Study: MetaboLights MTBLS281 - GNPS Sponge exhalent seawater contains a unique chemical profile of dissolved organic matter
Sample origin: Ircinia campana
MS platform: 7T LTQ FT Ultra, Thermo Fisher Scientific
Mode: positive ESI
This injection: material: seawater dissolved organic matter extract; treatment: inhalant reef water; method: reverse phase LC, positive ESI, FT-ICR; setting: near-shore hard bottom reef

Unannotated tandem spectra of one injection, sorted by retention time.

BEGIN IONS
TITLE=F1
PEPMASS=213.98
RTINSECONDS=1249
87.9554 11
94.9675 6
110.1180 5
124.0125 6
126.0216 5
127.9394 6
143.1329 8
150.0273 8
154.2006 10
154.8402 4
156.9989 29
158.1054 24
167.0205 20
168.0920 50
170.0193 7
171.0112 23
171.9574 5
172.8949 89
177.1623 7
179.8843 7
181.9839 6
184.8890 16
186.1270 37
195.1481 35
196.0725 100
196.9478 8
198.0557 15
199.2171 4
END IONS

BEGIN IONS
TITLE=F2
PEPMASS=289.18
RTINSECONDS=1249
159.1611 4
164.9583 5
170.8603 5
191.0888 75
195.1221 9
203.0525 4
215.1109 4
229.1026 11
243.1016 16
246.9635 5
253.2200 17
257.1182 6
261.0799 7
271.1389 100
272.1895 7
END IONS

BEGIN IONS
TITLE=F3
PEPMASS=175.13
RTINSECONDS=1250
74.9226 6
90.8627 4
111.9286 6
119.0862 26
121.9119 10
131.0277 8
132.9973 51
133.8519 84
143.0341 12
147.0884 41
157.0551 100
158.0090 15
160.1240 5
END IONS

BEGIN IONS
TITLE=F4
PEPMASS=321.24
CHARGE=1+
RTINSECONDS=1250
261.1661 5
275.1073 10
277.0749 8
279.1438 5
285.1231 19
303.1097 100
304.2780 12
END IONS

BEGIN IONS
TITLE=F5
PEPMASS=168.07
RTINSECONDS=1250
97.9469 11
108.0433 8
109.0192 7
109.8544 9
122.0171 5
124.0539 26
125.9635 100
127.0340 14
138.0022 49
140.0311 24
149.9121 54
150.8955 8
END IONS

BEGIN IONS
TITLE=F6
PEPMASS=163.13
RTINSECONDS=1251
88.9774 23
101.0126 5
106.9777 100
121.0355 12
122.0716 5
135.1362 8
144.9934 7
END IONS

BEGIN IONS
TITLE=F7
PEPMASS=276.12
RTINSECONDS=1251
186.0043 9
190.0778 5
198.1457 4
202.1430 8
214.2115 5
216.1215 8
218.1055 10
218.9733 6
226.2200 13
230.0629 22
231.0789 4
232.1732 10
233.0124 10
234.2091 15
244.2529 9
247.2463 5
248.2514 9
257.1377 8
258.1225 100
259.1924 11
END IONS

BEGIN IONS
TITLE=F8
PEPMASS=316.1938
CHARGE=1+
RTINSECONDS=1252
185.9877 11
215.1765 7
232.0518 100
270.1706 32
288.1078 4
298.0611 43
299.1265 4
END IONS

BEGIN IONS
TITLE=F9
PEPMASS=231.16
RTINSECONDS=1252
128.9665 6
170.9286 100
175.1215 5
185.1487 16
187.1140 7
188.1065 4
188.9411 56
190.0177 5
194.9676 6
199.0242 31
203.0107 15
213.0953 53
214.1041 9
END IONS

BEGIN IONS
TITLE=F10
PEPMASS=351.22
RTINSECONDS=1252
230.0444 4
237.3006 6
279.0648 5
287.1659 8
291.1433 7
292.0645 4
293.0368 4
305.1181 11
306.8833 6
307.3843 7
310.2090 6
315.2852 16
316.1137 4
332.1662 8
333.0533 100
334.1484 12
END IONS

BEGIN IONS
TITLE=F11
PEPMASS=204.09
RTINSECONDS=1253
125.9605 67
137.9409 10
143.9284 5
162.0703 5
167.9338 40
176.2101 6
186.0238 100
204.0917 14
END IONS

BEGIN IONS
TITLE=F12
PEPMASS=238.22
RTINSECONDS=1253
108.9520 7
122.0373 17
125.9508 100
137.8356 4
140.1587 13
149.0325 6
149.9642 5
152.1989 7
164.0603 6
178.0979 28
179.1066 16
192.1344 18
193.2486 6
194.1603 8
195.2013 7
196.0872 14
210.0759 9
220.0524 98
221.0885 15
END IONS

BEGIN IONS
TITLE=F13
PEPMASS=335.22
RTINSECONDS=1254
271.2017 6
273.2458 6
274.1403 5
289.2133 8
291.0875 5
299.1322 12
303.1944 6
307.1357 5
317.0810 100
318.1397 8
END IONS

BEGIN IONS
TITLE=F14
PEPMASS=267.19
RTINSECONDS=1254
185.0708 27
203.0720 5
207.1648 11
221.1158 13
225.2572 14
231.0134 13
235.0467 7
239.1217 8
249.0406 100
250.0498 14
END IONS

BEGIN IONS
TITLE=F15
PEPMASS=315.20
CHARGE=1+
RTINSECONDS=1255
185.0009 6
233.0428 5
237.2121 5
241.1134 21
251.1473 10
255.2185 7
256.0730 4
269.1120 25
272.1645 10
279.0511 5
287.2050 8
297.0836 100
298.0093 8
END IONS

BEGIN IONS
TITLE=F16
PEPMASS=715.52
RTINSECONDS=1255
233.0383 8
363.2392 10
419.2830 6
442.0663 16
484.3244 11
509.7115 5
511.0859 9
515.1161 13
525.3757 4
530.1219 6
536.0573 8
542.8843 10
584.2457 17
587.4312 16
597.3541 10
607.7780 7
613.2128 9
622.2115 13
627.5298 16
635.2285 29
638.5186 10
643.0669 10
652.2879 4
653.4744 17
668.8336 17
671.1742 14
679.1515 8
680.2827 6
688.1716 4
697.1732 100
698.1432 16
END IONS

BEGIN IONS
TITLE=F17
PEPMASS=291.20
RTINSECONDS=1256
227.1336 6
245.1770 8
247.2142 5
255.1430 8
259.1531 9
263.0610 5
273.0652 100
274.0158 12
END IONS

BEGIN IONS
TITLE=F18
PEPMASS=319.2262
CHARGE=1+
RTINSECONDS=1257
245.0722 6
255.1557 7
273.1639 13
275.1027 4
283.1672 10
301.1163 100
302.0193 6
END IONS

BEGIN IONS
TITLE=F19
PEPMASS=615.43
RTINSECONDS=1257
296.2270 6
305.0735 6
372.4259 7
384.0438 7
414.2630 5
425.2953 100
453.1301 5
469.1841 5
487.2951 11
511.2594 5
528.8451 11
536.1230 8
537.1139 9
540.4265 4
553.3567 9
554.3044 6
554.9551 14
557.2690 6
561.1386 5
569.0184 7
569.8533 7
571.2651 10
579.3670 38
580.1606 5
581.4260 4
585.3040 7
593.7983 8
597.0109 60
598.4498 5
599.4910 7
END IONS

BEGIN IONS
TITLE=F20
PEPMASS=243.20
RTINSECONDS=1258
109.0926 4
172.0293 7
181.0909 4
183.0379 6
197.9996 12
201.0608 9
207.1380 9
211.0919 8
215.2133 14
225.0630 100
225.9524 6
228.0682 4
END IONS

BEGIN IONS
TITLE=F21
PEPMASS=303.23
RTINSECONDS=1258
224.9698 5
229.1942 4
241.0628 5
243.1535 11
245.2290 4
247.2133 6
257.1372 21
259.0615 7
261.1142 12
267.2548 9
275.2848 7
285.0814 100
286.1554 11
END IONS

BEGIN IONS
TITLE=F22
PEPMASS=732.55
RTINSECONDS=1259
341.9262 13
393.0397 11
399.2595 13
407.0138 14
430.4565 23
437.4473 4
463.2253 25
476.9865 13
519.1217 22
552.9461 13
567.7866 8
572.4556 4
604.2874 34
605.5757 30
616.3698 12
642.2107 9
643.9595 5
647.9575 5
658.2548 23
670.1135 32
672.9557 8
679.7831 12
688.0989 18
693.7836 15
696.3141 27
697.4432 36
714.1784 100
714.8187 22
715.4077 46
END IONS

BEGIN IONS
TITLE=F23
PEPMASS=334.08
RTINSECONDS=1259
145.0401 1
191.1564 3
213.0584 1
221.2610 2
233.0144 2
235.1741 1
260.1634 2
260.9744 1
264.2502 1
272.1425 1
273.0812 4
275.0316 2
278.2827 2
288.3607 5
289.1645 4
290.2887 3
291.8411 2
297.1550 3
298.2023 3
302.0130 3
306.1872 4
315.1655 16
316.1238 30
317.1078 4
334.0817 100
END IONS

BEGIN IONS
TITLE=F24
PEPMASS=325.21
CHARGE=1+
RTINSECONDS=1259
213.2248 7
261.1535 5
265.0345 5
268.0779 19
269.1171 100
279.1290 11
281.0371 4
289.2054 8
296.9587 4
307.1118 74
308.0475 6
END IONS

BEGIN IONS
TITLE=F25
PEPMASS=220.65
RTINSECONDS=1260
135.0876 5
137.0159 7
138.0580 4
147.0076 8
150.1270 6
151.1240 4
153.1008 5
160.0658 9
161.0750 22
163.1178 7
164.1935 4
174.1234 12
175.0873 35
176.0323 16
177.0904 16
178.0610 38
178.9004 24
184.8609 5
191.1612 4
192.0786 19
193.0834 9
202.0499 76
203.0911 100
204.1431 35
206.1514 12
END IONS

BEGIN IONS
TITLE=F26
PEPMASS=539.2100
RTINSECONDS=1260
195.0444 16
281.1127 17
330.3500 6
343.2602 7
357.1669 8
366.1423 10
367.0732 47
367.9973 13
375.1430 14
379.0114 7
387.3907 7
393.2996 11
411.3579 9
412.3790 10
425.4771 7
433.1884 12
433.7093 6
453.2370 67
453.9908 9
456.8222 7
460.0933 6
474.9924 10
477.2472 9
480.1817 9
493.2874 16
494.0475 15
495.1511 21
498.0548 6
501.2813 16
502.1987 9
503.0605 13
506.7853 11
507.9727 9
511.5046 8
521.2028 100
522.1163 25
END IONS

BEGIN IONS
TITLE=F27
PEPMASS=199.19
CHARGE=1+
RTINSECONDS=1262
69.0056 11
69.9548 7
73.9747 8
81.0076 16
81.8990 6
83.0512 14
84.0182 22
85.9774 5
87.0794 6
94.0633 20
94.8733 15
96.1090 14
97.1220 18
98.0303 11
99.1297 6
107.0519 17
108.0508 10
111.0315 13
120.9324 12
122.1474 12
125.0398 10
129.1113 8
135.1169 8
136.0213 8
139.0978 9
139.9289 8
143.0497 15
153.0809 16
154.0083 5
157.0155 41
157.9360 13
163.0762 9
171.0151 38
179.0843 6
181.0578 100
181.9055 11
END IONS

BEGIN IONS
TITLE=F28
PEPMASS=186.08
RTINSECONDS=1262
59.9028 5
125.9181 29
127.0404 7
137.9357 4
140.0889 7
142.0724 7
144.0413 33
168.0853 100
170.9838 5
END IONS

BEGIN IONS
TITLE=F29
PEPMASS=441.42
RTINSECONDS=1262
221.9276 5
248.1718 5
267.1713 6
281.1635 6
283.0164 4
285.2808 5
307.3623 14
313.2122 7
313.7524 5
314.2736 8
335.1298 4
349.1544 5
361.0793 5
379.2911 6
380.1178 5
381.1375 4
383.3015 5
388.1239 4
394.6580 5
395.2937 19
395.9434 15
397.1398 20
397.9980 8
400.0394 5
405.1404 24
410.0175 6
414.3266 6
423.1519 100
424.2459 36
424.8299 6
END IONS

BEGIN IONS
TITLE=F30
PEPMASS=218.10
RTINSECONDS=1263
95.0746 6
121.0881 4
125.9731 41
134.1519 4
138.0237 9
140.0563 7
144.0620 7
148.1362 5
158.0438 10
159.1820 9
160.0880 6
161.8725 7
167.9856 77
172.2143 6
173.0067 9
174.0531 8
175.0891 18
176.0307 39
176.9866 60
182.0772 5
185.9751 44
190.1408 20
191.0170 5
200.0298 100
200.9173 22
203.0828 10
END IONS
